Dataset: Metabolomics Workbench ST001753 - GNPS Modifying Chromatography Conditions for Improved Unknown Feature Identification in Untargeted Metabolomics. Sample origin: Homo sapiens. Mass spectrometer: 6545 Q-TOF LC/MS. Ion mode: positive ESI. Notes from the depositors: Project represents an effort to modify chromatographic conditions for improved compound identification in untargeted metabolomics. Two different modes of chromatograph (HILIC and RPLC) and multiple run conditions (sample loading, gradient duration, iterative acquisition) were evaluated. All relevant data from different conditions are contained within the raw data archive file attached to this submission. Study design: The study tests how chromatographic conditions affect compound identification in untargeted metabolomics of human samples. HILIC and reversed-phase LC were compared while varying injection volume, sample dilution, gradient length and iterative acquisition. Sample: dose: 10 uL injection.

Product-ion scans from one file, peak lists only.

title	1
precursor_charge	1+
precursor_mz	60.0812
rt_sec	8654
| m/e | Abundance |
| ---: | ---: |
| 43.0185 | 60 |
| 44.0500 | 1000 |
| 45.0575 | 453 |
| 60.0809 | 194 |

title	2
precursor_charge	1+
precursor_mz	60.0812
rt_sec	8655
| m/e | Abundance |
| ---: | ---: |
| 44.0501 | 1000 |
| 45.0578 | 396 |
| 60.0812 | 227 |

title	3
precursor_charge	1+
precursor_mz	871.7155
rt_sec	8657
| m/e | Abundance |
| ---: | ---: |
| 95.0831 | 9 |
| 123.1155 | 7 |
| 601.5062 | 8 |
| 602.5317 | 8 |
| 604.5400 | 7 |
| 619.3293 | 6 |
| 753.5263 | 7 |
| 758.5443 | 7 |
| 825.2456 | 7 |
| 871.7142 | 1000 |

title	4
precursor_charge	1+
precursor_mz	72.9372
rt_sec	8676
| m/e | Abundance |
| ---: | ---: |
| 41.0383 | 44 |
| 42.0327 | 38 |
| 44.0133 | 83 |
| 45.0335 | 70 |
| 55.0541 | 82 |
| 55.9343 | 878 |
| 56.0483 | 36 |
| 58.0637 | 102 |
| 72.9372 | 1000 |

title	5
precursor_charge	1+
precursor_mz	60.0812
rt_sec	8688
| m/e | Abundance |
| ---: | ---: |
| 44.0500 | 1000 |
| 45.0574 | 285 |
| 60.0797 | 98 |

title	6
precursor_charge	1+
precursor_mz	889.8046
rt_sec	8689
| m/e | Abundance |
| ---: | ---: |
| 589.5163 | 583 |
| 590.5217 | 944 |
| 591.5319 | 488 |
| 592.5376 | 1000 |
| 601.5177 | 487 |
| 602.5222 | 955 |
| 603.5300 | 148 |
| 616.5364 | 146 |
| 872.7774 | 134 |
| 889.8015 | 907 |

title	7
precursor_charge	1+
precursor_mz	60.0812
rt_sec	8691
| m/e | Abundance |
| ---: | ---: |
| 44.0500 | 1000 |
| 45.0578 | 553 |
| 60.0810 | 234 |

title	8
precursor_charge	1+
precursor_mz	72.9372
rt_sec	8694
| m/e | Abundance |
| ---: | ---: |
| 45.0343 | 260 |
| 55.0542 | 82 |
| 55.9347 | 1000 |
| 72.9372 | 973 |

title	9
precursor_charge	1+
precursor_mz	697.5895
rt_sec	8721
| m/e | Abundance |
| ---: | ---: |
| 97.1022 | 11 |
| 109.1000 | 14 |
| 149.1322 | 8 |
| 282.2792 | 5 |
| 329.2444 | 123 |
| 330.2532 | 6 |
| 369.3532 | 7 |
| 370.3499 | 7 |
| 599.4871 | 11 |
| 697.5875 | 1000 |

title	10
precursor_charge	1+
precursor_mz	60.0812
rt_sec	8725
| m/e | Abundance |
| ---: | ---: |
| 43.0191 | 40 |
| 44.0499 | 1000 |
| 45.0575 | 373 |
| 60.0810 | 162 |

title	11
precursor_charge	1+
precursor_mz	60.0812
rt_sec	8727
| m/e | Abundance |
| ---: | ---: |
| 43.0178 | 92 |
| 44.0499 | 1000 |
| 45.0578 | 320 |
| 60.0812 | 209 |

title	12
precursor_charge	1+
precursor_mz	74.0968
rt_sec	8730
| m/e | Abundance |
| ---: | ---: |
| 44.0501 | 312 |
| 45.0572 | 46 |
| 46.0656 | 1000 |
| 74.0966 | 233 |

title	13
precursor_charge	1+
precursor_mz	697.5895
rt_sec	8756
| m/e | Abundance |
| ---: | ---: |
| 60.0802 | 17 |
| 95.0862 | 9 |
| 107.0863 | 7 |
| 279.1989 | 8 |
| 311.2906 | 12 |
| 329.2426 | 114 |
| 375.2288 | 12 |
| 478.3122 | 8 |
| 520.9948 | 8 |
| 697.5878 | 1000 |

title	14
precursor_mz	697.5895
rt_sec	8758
| m/e | Abundance |
| ---: | ---: |
| 46.0656 | 11 |
| 89.0780 | 8 |
| 90.9756 | 10 |
| 111.1176 | 9 |
| 165.0865 | 13 |
| 329.2452 | 105 |
| 330.2385 | 8 |
| 369.3488 | 22 |
| 565.9199 | 6 |
| 697.5873 | 1000 |

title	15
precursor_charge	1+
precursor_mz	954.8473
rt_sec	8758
| m/e | Abundance |
| ---: | ---: |
| 46.0653 | 1000 |
| 954.8496 | 119 |

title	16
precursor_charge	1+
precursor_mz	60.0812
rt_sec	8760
| m/e | Abundance |
| ---: | ---: |
| 43.0187 | 52 |
| 44.0498 | 1000 |
| 45.0577 | 412 |
| 60.0807 | 131 |

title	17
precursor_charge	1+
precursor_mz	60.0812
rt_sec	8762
| m/e | Abundance |
| ---: | ---: |
| 43.0183 | 45 |
| 44.0498 | 1000 |
| 45.0577 | 256 |
| 60.0811 | 183 |

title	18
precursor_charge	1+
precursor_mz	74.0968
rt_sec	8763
| m/e | Abundance |
| ---: | ---: |
| 44.0499 | 311 |
| 46.0656 | 1000 |
| 74.0966 | 242 |

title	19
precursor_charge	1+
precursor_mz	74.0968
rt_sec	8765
| m/e | Abundance |
| ---: | ---: |
| 44.0501 | 268 |
| 45.0570 | 50 |
| 46.0654 | 1000 |
| 74.0966 | 213 |

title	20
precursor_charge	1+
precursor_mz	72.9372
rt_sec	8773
| m/e | Abundance |
| ---: | ---: |
| 44.0130 | 55 |
| 44.0502 | 114 |
| 45.0338 | 132 |
| 46.0637 | 53 |
| 55.9346 | 1000 |
| 56.0505 | 50 |
| 72.9369 | 833 |

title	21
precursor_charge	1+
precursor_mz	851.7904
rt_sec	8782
| m/e | Abundance |
| ---: | ---: |
| 549.4855 | 59 |
| 550.4895 | 121 |
| 551.5024 | 337 |
| 552.5057 | 633 |
| 553.5070 | 68 |
| 577.5177 | 505 |
| 578.5212 | 1000 |
| 579.5297 | 143 |
| 580.5402 | 67 |
| 851.7845 | 267 |

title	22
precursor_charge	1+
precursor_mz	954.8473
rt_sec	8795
| m/e | Abundance |
| ---: | ---: |
| 46.0655 | 1000 |
| 954.8467 | 125 |

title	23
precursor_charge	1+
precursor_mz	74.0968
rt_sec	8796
| m/e | Abundance |
| ---: | ---: |
| 44.0502 | 320 |
| 45.0579 | 58 |
| 46.0656 | 1000 |
| 74.0962 | 266 |

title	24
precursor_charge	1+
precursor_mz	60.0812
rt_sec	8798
| m/e | Abundance |
| ---: | ---: |
| 44.0501 | 1000 |
| 45.0578 | 359 |
| 60.0809 | 127 |

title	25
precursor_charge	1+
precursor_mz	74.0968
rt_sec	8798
| m/e | Abundance |
| ---: | ---: |
| 44.0499 | 376 |
| 46.0655 | 1000 |
| 74.0964 | 172 |

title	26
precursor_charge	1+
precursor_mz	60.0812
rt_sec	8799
| m/e | Abundance |
| ---: | ---: |
| 43.0176 | 47 |
| 44.0497 | 1000 |
| 45.0577 | 551 |
| 60.0811 | 197 |

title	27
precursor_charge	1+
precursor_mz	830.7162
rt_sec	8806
| m/e | Abundance |
| ---: | ---: |
| 135.0797 | 26 |
| 151.0730 | 9 |
| 175.1125 | 22 |
| 205.0852 | 9 |
| 299.1278 | 20 |
| 300.1286 | 9 |
| 400.3700 | 110 |
| 415.3560 | 33 |
| 564.4106 | 9 |
| 830.7125 | 1000 |

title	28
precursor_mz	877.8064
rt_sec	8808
| m/e | Abundance |
| ---: | ---: |
| 46.0655 | 374 |
| 577.5168 | 461 |
| 578.5208 | 1000 |
| 579.5220 | 95 |
| 603.5321 | 223 |
| 604.5372 | 593 |
| 605.5383 | 62 |
| 877.8016 | 344 |

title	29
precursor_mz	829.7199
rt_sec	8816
| m/e | Abundance |
| ---: | ---: |
| 71.0862 | 93 |
| 135.0796 | 125 |
| 285.1086 | 79 |
| 297.1113 | 117 |
| 299.1269 | 1000 |
| 301.1427 | 106 |
| 400.3682 | 650 |
| 550.3958 | 103 |
| 563.4062 | 416 |
| 564.4083 | 99 |

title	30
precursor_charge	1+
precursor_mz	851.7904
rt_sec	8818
| m/e | Abundance |
| ---: | ---: |
| 549.4855 | 94 |
| 550.4927 | 79 |
| 551.5029 | 315 |
| 552.5061 | 808 |
| 553.5142 | 50 |
| 577.5198 | 467 |
| 578.5210 | 1000 |
| 579.5229 | 101 |
| 580.5340 | 50 |
| 851.7835 | 283 |
